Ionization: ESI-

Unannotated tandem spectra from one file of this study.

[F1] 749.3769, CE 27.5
59.0126 78, 71.0127 34,
73.0283 56, 83.0127 13,
101.0234 50, 113.0234 12,
125.0235 5, 161.0446 6,
203.0560 11, 435.2913 6,
483.3121 26, 497.3255 6,
501.3234 100, 502.3264 17,
515.3390 14, 543.3341 24,
545.3134 42, 546.3160 6

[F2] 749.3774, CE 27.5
59.0126 3, 61.9871 2,
421.2768 3, 479.2809 6,
527.3022 8, 545.3130 100,
546.3164 15

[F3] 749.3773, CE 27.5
59.0126 31, 61.9872 14,
71.0127 25, 73.0284 22,
83.0128 7, 96.9591 17,
101.0234 23, 453.3019 70,
454.3045 10, 467.3177 17,
471.3126 8, 483.3113 11,
485.3313 8, 495.3127 8,
501.3233 100, 502.3272 18,
513.3230 26, 545.3581 9

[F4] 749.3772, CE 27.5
59.0126 100, 71.0127 38,
71.0491 22, 73.0283 47,
83.0127 14, 101.0234 65,
113.0235 11, 125.0236 9,
131.0341 9, 391.3020 9,
397.2757 8, 423.2907 7,
457.3325 17, 481.3328 11,
489.3228 60, 490.3273 12,
515.3381 9, 543.3336 21

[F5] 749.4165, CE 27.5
71.0126 6, 73.0282 2,
78.9847 4, 79.9563 10,
80.9640 58, 87.0075 3,
94.9799 14, 106.9802 2,
122.9745 3, 125.0232 3,
134.9749 4, 148.9906 5,
152.9852 5, 164.9855 10,
206.9963 3, 225.0075 16,
493.1797 2, 749.4163 100

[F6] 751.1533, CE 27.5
65.0021 9, 83.0128 11,
107.0130 23, 125.0237 10,
137.0236 10, 151.0031 74,
152.0114 13, 169.0140 13,
178.9982 100, 243.0301 18,
256.0384 9, 257.0455 22,
285.0410 12, 315.0150 10,
467.0630 9, 605.0944 18,
613.1208 36, 751.1533 74

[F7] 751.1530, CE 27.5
83.0128 8, 107.0129 16,
125.0236 9, 137.0239 8,
151.0030 61, 152.0110 12,
169.0138 12, 178.9981 99,
243.0298 15, 257.0455 16,
271.0240 9, 285.0399 12,
295.0251 10, 315.0150 11,
316.0222 9, 605.0952 25,
613.1202 44, 751.1525 100

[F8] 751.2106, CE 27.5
59.0126 9, 137.0964 8,
151.0030 4, 155.1072 87,
156.1108 3, 171.1022 19,
181.0869 2, 199.0973 27,
217.1081 84, 218.1117 4,
255.0305 4, 259.1192 100,
260.1223 6, 271.0252 10,
300.0282 17, 301.0355 12,
447.0946 14, 448.0975 2

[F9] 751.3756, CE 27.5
72.9919 3, 75.0076 100,
277.2177 3, 397.1356 6

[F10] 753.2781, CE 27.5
65.0021 8, 107.0129 12,
151.0031 45, 178.9982 40,
207.1026 6, 209.1182 71,
227.1288 6, 253.0929 8,
271.0254 7, 289.1815 21,
307.1921 19, 315.0152 6,
316.0230 17, 317.0298 7,
353.0307 7, 607.2197 100,
608.2231 15, 753.2781 21

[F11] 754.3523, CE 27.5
61.9872 100

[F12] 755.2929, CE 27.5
88.9870 2, 171.1026 2,
203.0343 2, 209.1179 2,
215.0350 3, 231.0300 2,
243.0296 4, 259.0251 5,
271.0251 4, 287.0203 45,
288.0234 3, 299.0205 4,
315.0152 100, 316.0195 10,
462.0813 37, 463.0849 4,
609.2350 2, 755.2930 14

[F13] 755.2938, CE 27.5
96.9591 6, 107.0129 6,
109.0286 7, 137.0238 17,
151.0031 23, 178.9983 19,
255.0301 9, 271.0255 17,
299.0199 6, 300.0281 20,
301.0358 27, 316.0226 8,
331.1193 11, 359.1147 6,
497.1472 10, 608.2271 7,
609.2346 14, 755.2936 100

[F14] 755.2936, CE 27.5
61.9871 5, 109.0286 5,
137.0237 17, 163.0032 9,
165.0189 5, 189.9904 5,
190.9982 6, 231.0663 10,
329.0307 15, 330.0377 6,
373.1296 12, 397.0938 18,
398.1000 5, 503.3385 7,
539.1572 14, 540.1631 7,
609.2347 10, 755.2932 100

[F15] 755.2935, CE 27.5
61.9871 6, 65.0021 5,
83.0128 4, 96.9591 6,
107.0130 10, 124.0160 7,
125.0239 5, 151.0031 38,
152.0110 22, 169.0137 9,
178.9982 64, 209.1179 7,
271.0254 5, 287.0198 5,
315.0152 14, 316.0227 14,
609.2349 13, 755.2934 100

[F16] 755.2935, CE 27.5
151.0031 13, 163.0031 9,
209.1180 14, 227.1290 11,
271.0257 13, 285.0411 14,
299.0207 12, 300.0278 17,
301.0349 8, 309.2072 11,
313.0357 10, 314.0436 13,
315.0152 8, 381.0992 37,
462.0814 11, 593.2406 54,
594.2427 9, 755.2937 100

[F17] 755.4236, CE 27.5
59.0126 4, 83.0491 4,
111.0807 5, 197.1181 26,
209.1181 100, 210.1215 6,
211.1339 5, 227.1289 13,
253.0932 14, 271.0252 6,
287.0204 5, 291.1971 11,
309.2076 39, 315.0152 9,
316.0228 17, 317.0296 4,
462.0810 8, 463.0887 15

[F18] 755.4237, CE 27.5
59.0126 5, 83.0491 5,
111.0807 5, 197.1181 28,
209.1181 100, 210.1215 5,
211.1338 5, 227.1288 15,
253.0932 15, 271.0251 7,
287.0203 9, 291.1971 19,
309.2076 48, 315.0151 23,
316.0225 16, 461.0733 6,
462.0811 26, 463.0869 7

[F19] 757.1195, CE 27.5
107.0129 13, 125.0238 17,
137.0238 12, 151.0031 41,
178.9982 46, 193.0141 11,
229.0505 10, 363.0519 17,
391.0471 16, 409.0571 11,
419.0416 80, 420.0443 9,
553.0989 12, 575.0840 60,
576.0889 9, 583.1110 17,
721.1422 100, 722.1463 25

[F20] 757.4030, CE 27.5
59.0126 85, 71.0126 50,
72.9920 5, 73.0284 3,
85.0284 9, 89.0233 70,
95.0128 4, 101.0234 24,
113.0236 20, 119.0341 26,
131.0341 4, 143.0342 10,
161.0449 11, 179.0556 47,
487.3075 5, 517.3188 13,
535.3281 100, 536.3323 16

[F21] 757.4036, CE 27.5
58.0048 4, 59.0126 89,
71.0127 77, 72.9919 7,
85.0284 13, 87.0078 5,
89.0233 100, 95.0128 5,
101.0235 37, 113.0235 32,
119.0342 36, 131.0343 5,
143.0343 12, 149.0449 5,
161.0449 16, 179.0557 69,
517.3177 9, 535.3286 9

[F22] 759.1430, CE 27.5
107.0129 22, 135.0293 16,
151.0031 50, 178.9983 51,
227.0349 17, 251.0348 17,
279.0307 19, 280.0382 33,
281.0456 17, 283.0247 24,
307.0251 19, 405.0621 17,
433.0567 21, 477.0469 55,
579.1158 21, 597.1260 31,
623.1050 100, 759.1430 55

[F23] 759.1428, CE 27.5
107.0129 30, 135.0292 43,
151.0031 66, 178.9981 71,
227.0347 29, 251.0348 27,
279.0304 28, 280.0381 51,
283.0250 30, 307.0254 34,
405.0617 26, 433.0575 41,
451.0680 36, 477.0475 74,
579.1164 33, 597.1262 70,
623.1051 100, 759.1468 27

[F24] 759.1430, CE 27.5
75.0076 22, 107.0130 26,
135.0292 39, 151.0031 64,
178.9983 60, 251.0353 22,
279.0306 28, 280.0381 40,
281.0458 22, 283.0247 28,
307.0256 29, 433.0569 32,
451.0678 28, 477.0474 69,
579.1152 30, 597.1261 66,
623.1053 100, 759.1432 26

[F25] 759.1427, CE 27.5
107.0129 25, 135.0291 25,
151.0031 71, 178.9982 80,
227.0348 19, 279.0302 27,
280.0378 36, 283.0250 23,
307.0252 46, 323.0559 30,
405.0623 21, 433.0570 30,
451.0678 27, 477.0472 58,
579.1150 22, 597.1260 81,
623.1049 100, 759.1425 44

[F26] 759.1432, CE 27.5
59.0126 20, 75.0076 22,
107.0128 19, 135.0291 40,
151.0030 53, 178.9983 53,
251.0353 20, 279.0303 23,
280.0378 40, 283.0253 26,
307.0251 28, 433.0570 31,
451.0688 26, 477.0471 64,
579.1150 23, 597.1266 66,
623.1058 100, 759.1409 29

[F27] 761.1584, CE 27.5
151.0033 4, 178.9980 4,
214.0272 3, 242.0224 3,
259.0253 3, 270.0166 4,
271.0252 19, 287.0204 12,
316.0227 63, 317.0295 13,
479.0840 100, 480.0873 10

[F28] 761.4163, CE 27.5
71.0126 8, 78.9848 9,
79.9562 15, 80.9641 88,
85.0284 5, 87.0075 4,
94.9798 20, 106.9798 4,
122.9748 5, 125.0236 4,
134.9749 6, 148.9908 8,
152.9856 8, 164.9857 14,
206.9960 4, 225.0073 26,
505.1787 4, 761.4161 100

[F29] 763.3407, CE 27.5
60.9919 16, 88.9870 100,
89.0233 2, 209.1181 3

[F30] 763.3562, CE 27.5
59.0126 54, 71.0126 24,
73.0283 33, 83.0128 10,
101.0234 44, 405.2803 14,
449.2704 24, 463.2867 11,
467.2811 28, 481.2970 10,
485.2913 11, 497.2919 22,
499.3071 7, 509.2913 12,
515.3022 100, 516.3057 15,
527.3021 43, 557.3137 9

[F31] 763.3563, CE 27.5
59.0126 43, 71.0127 33,
73.0284 21, 75.0075 12,
83.0126 9, 101.0234 32,
125.0234 12, 151.0027 13,
392.2727 20, 405.1758 9,
423.2928 31, 467.2813 13,
483.0576 9, 497.2906 21,
509.2906 11, 515.3022 100,
516.3054 17, 527.3024 42

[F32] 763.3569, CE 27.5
59.0126 40, 71.0127 22,
73.0285 14, 96.9591 13,
101.0234 14, 209.1182 18,
405.2820 9, 449.2704 30,
463.2874 16, 467.2806 13,
481.2975 12, 497.2916 11,
509.2912 18, 515.3023 100,
516.3051 16, 527.3023 88,
528.3059 16, 557.3115 14

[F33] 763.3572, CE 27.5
59.0126 14, 71.0127 8,
73.0284 6, 96.9590 5,
423.2920 7, 451.2857 8,
453.3020 21, 467.2784 19,
499.3072 10, 509.2916 14,
515.3021 52, 516.3040 9,
541.2784 6, 557.3123 24,
559.3286 8, 671.3437 7,
719.3665 100, 720.3700 20

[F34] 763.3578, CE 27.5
59.0126 4, 79.9562 2,
96.9591 100, 515.3019 3

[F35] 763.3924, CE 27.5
59.0126 14, 407.2967 2,
451.2862 8, 469.2962 8,
541.3192 4, 559.3282 100,
560.3319 18

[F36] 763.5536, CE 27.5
195.1388 6, 223.1345 4,
275.2022 6, 293.2129 100,
294.2159 9, 469.3331 57,
470.3370 9

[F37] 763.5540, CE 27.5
291.1973 20, 471.3490 100,
472.3527 15

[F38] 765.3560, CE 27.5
60.9919 17, 87.0078 2,
88.0029 2, 88.9870 100,
89.0233 14

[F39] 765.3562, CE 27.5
60.9919 17, 88.9870 100,
89.0233 4

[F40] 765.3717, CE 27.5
59.0126 17, 71.0127 7,
73.0284 12, 83.0130 2,
101.0235 12, 407.2971 4,
409.2759 5, 451.2864 9,
469.2965 32, 470.3002 5,
483.3130 4, 487.3058 4,
499.3081 9, 501.3239 3,
511.3078 4, 517.3180 100,
518.3217 14, 529.3182 14

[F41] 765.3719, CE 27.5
59.0126 14, 71.0126 8,
73.0283 11, 101.0234 13,
407.2968 4, 409.2752 4,
451.2865 10, 469.2966 37,
470.2998 5, 483.3136 5,
487.3076 5, 499.3084 11,
501.3240 4, 511.3072 5,
517.3179 100, 518.3216 14,
529.3177 14, 691.3707 3

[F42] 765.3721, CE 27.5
59.0126 24, 71.0127 15,
73.0284 7, 96.9591 19,
101.0234 9, 125.0237 6,
407.2971 29, 423.2904 13,
439.2853 8, 451.2857 17,
465.3023 8, 469.2968 11,
483.3138 11, 511.3073 19,
517.3179 100, 518.3226 15,
529.3178 68, 530.3221 10

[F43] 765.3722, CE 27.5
59.0126 25, 71.0127 11,
73.0283 11, 83.0128 4,
96.9590 5, 101.0235 15,
113.0237 4, 125.0234 3,
407.2963 8, 451.2852 10,
465.2594 5, 469.2967 21,
499.3075 5, 511.3074 13,
517.3180 100, 518.3214 14,
541.3184 13, 559.3278 4

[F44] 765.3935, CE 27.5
59.0127 4, 61.9873 2,
71.0127 2, 83.0492 4,
96.9592 2, 163.1127 3,
165.1277 2, 209.1181 100,
210.1217 6, 227.1288 14,
253.0934 6, 445.2094 4

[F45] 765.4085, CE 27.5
59.0126 64, 71.0127 20,
73.0284 24, 83.0127 6,
101.0235 25, 113.0236 7,
203.0563 6, 407.2964 7,
469.2951 13, 483.3118 15,
499.3061 9, 501.3234 100,
502.3260 12, 515.3392 6,
517.3177 35, 518.3232 6,
529.3162 10, 543.3357 14

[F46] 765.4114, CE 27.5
61.9871 2, 71.0127 7,
78.9849 6, 79.9562 10,
80.9641 64, 85.0283 2,
87.0079 3, 94.9799 15,
122.9749 3, 125.0238 3,
134.9753 5, 148.9907 6,
152.9855 6, 164.9859 13,
206.9962 3, 225.0073 23,
509.1709 4, 765.4113 100

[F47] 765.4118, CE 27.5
71.0127 8, 78.9848 6,
79.9562 15, 80.9641 80,
87.0077 3, 94.9798 19,
101.0235 3, 106.9798 4,
122.9749 5, 125.0237 4,
134.9750 6, 148.9909 7,
152.9857 7, 164.9858 15,
206.9968 3, 225.0074 27,
509.1703 4, 765.4114 100

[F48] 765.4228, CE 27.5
88.9870 2, 117.0338 20,
119.0493 7, 145.0288 100,
146.0322 4, 163.0393 6,
209.1188 2, 289.1819 2,
457.2958 9, 633.3805 69,
634.3843 14, 765.4263 8

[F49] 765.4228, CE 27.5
88.9870 2, 117.0338 20,
119.0493 7, 145.0288 100,
146.0322 4, 163.0393 6,
209.1188 2, 289.1819 2,
457.2958 9, 633.3805 69,
634.3843 14, 765.4263 8

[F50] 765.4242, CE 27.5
117.0337 12, 119.0495 7,
145.0288 100, 146.0321 4,
163.0396 6, 439.3241 2,
469.3330 9, 633.3807 85,
634.3838 14, 675.3898 2,
765.4235 18

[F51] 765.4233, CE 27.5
117.0337 14, 119.0494 7,
145.0288 100, 146.0320 4,
163.0392 4, 223.1340 3,
439.3225 3, 453.3381 2,
469.3335 10, 471.3528 8,
633.3802 76, 634.3842 14,
765.4226 42

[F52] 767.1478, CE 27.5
83.0127 11, 107.0129 20,
125.0236 10, 151.0030 54,
169.0139 13, 178.9981 70,
227.0348 16, 255.0300 15,
259.0246 20, 260.0329 11,
273.0406 37, 301.0349 11,
325.0355 18, 349.0360 12,
391.0469 15, 621.0889 19,
629.1157 52, 767.1474 100

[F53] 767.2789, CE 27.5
59.0126 27, 71.0127 15,
83.0127 5, 89.0234 7,
101.0235 10, 120.9957 6,
134.0366 41, 137.0236 8,
149.0601 15, 178.0267 30,
187.1124 8, 193.0503 100,
393.1562 8, 457.3337 6,
501.3231 6, 519.3378 9,
587.2142 14, 767.2783 17

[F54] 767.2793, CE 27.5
59.0126 17, 71.0127 11,
89.0234 7, 101.0233 7,
113.0235 4, 120.9958 4,
134.0366 37, 137.0237 8,
149.0602 13, 178.0266 29,
187.1126 8, 193.0502 100,
194.0534 5, 393.1566 9,
519.3381 4, 573.2193 5,
587.2145 16, 767.2785 17

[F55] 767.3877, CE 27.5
59.0126 22, 71.0127 9,
71.0492 7, 73.0283 9,
83.0128 3, 101.0234 14,
113.0234 3, 319.2431 3,
363.2337 3, 385.2759 6,
427.2841 4, 455.3174 30,
456.3184 5, 501.3245 5,
519.3335 100, 520.3373 14,
561.3441 30, 562.3476 4

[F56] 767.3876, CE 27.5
59.0126 15, 71.0127 6,
71.0491 12, 73.0283 5,
101.0235 6, 319.2436 10,
371.2596 19, 385.2759 4,
405.2653 16, 457.3377 4,
473.3291 4, 501.3233 22,
502.3277 4, 519.3336 100,
520.3368 16, 533.3488 5,
561.3443 48, 562.3472 9

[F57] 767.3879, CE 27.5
59.0126 16, 71.0127 7,
71.0491 12, 73.0285 5,
101.0235 5, 319.2439 8,
371.2596 20, 385.2763 5,
405.2649 15, 457.3371 4,
459.3132 4, 473.3276 5,
501.3235 22, 519.3336 100,
520.3372 14, 533.3499 4,
561.3441 46, 562.3481 8

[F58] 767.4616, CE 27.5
59.0126 15, 61.9871 2,
71.0126 4, 80.9640 15,
82.9598 5, 89.0235 2,
94.9793 3, 101.0235 3,
164.9856 2, 183.1387 6,
211.1337 100, 212.1370 4,
225.0077 2, 235.0820 4,
253.0926 7, 277.2177 81,
278.2211 7, 447.2245 7

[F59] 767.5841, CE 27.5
69.8917 4, 195.1386 14,
277.2180 13, 295.2282 100,
296.2328 8, 471.3487 20,
472.3505 4

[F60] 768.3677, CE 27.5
61.9871 100

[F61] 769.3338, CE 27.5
59.0126 5, 61.9871 12,
71.0126 9, 78.9848 6,
79.9561 12, 80.9640 65,
85.0284 3, 87.0075 3,
94.9798 16, 101.0233 3,
125.0236 8, 134.9753 4,
148.9907 6, 152.9855 6,
164.9857 13, 209.1179 6,
225.0074 26, 769.3329 100

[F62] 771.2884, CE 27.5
61.9871 10, 63.0228 9,
65.0021 13, 83.0128 10,
96.9591 44, 107.0129 22,
125.0237 14, 151.0031 81,
152.0110 13, 169.0139 17,
178.9983 87, 271.0257 6,
287.0202 6, 315.0150 12,
316.0229 17, 607.2197 20,
625.2292 12, 771.2881 100

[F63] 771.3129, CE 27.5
61.9872 5, 79.9563 3,
96.9591 100

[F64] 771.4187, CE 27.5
59.0126 5, 83.0491 6,
153.0915 8, 171.1022 15,
209.1182 100, 210.1217 5,
227.1288 13, 253.0928 8,
271.0252 5, 289.1815 7,
307.1921 35, 315.0153 14,
316.0224 8, 325.2024 14,
461.0735 7, 462.0812 10,
543.2824 9, 753.4067 6

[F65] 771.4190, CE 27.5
83.0491 7, 109.0650 7,
171.1022 8, 197.1180 12,
209.1181 100, 211.1338 7,
227.1289 13, 253.0932 12,
259.0253 7, 271.0252 10,
287.0205 12, 307.1920 16,
315.0154 35, 316.0223 19,
325.2027 33, 461.0733 18,
462.0809 26, 463.0876 7

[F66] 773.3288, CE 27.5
79.9563 3, 96.9591 100

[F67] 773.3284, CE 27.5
79.9562 3, 96.9591 100

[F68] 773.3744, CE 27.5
59.0126 13, 61.9872 17,
71.0125 8, 96.9590 33,
125.0233 11, 137.0235 7,
151.0030 10, 178.9977 8,
209.1180 100, 227.1285 28,
253.0923 8, 271.0248 10,
299.0189 7, 315.0145 13,
316.0219 8, 327.2179 15,
445.2069 10, 462.0813 10

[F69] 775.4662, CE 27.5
79.9562 2, 96.9591 100

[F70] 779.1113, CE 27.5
125.0240 2, 151.0029 3,
159.0444 2, 187.0399 3,
203.0348 3, 213.0191 3,
215.0350 4, 231.0300 3,
241.0143 2, 243.0300 5,
259.0251 8, 271.0251 4,
287.0202 43, 288.0241 3,
315.0152 100, 316.0206 14,
463.0891 11

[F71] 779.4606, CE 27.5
59.0126 26, 69.0334 2,
71.0126 4, 89.0233 2,
101.0234 4, 167.1071 3,
179.1436 4, 195.1388 11,
205.1233 10, 223.1339 100,
224.1372 4, 235.0826 4,
253.0928 8, 277.2177 91,
278.2212 6, 441.2128 3,
459.2245 13, 719.4402 4

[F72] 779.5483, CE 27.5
165.1279 17, 247.2070 9,
273.1866 5, 291.1970 100,
292.2003 9, 487.3437 4

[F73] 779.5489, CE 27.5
121.1015 6, 125.0962 4,
185.1180 9, 197.1178 2,
291.1973 100, 292.2008 9

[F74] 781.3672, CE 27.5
59.0126 100, 71.0127 48,
73.0283 59, 83.0127 18,
85.0283 6, 89.0233 9,
101.0234 51, 113.0235 16,
119.0341 5, 131.0343 5,
143.0344 6, 149.0449 9,
161.0450 14, 203.0558 3,
221.0664 5, 467.2814 4,
485.2917 8, 533.3140 9
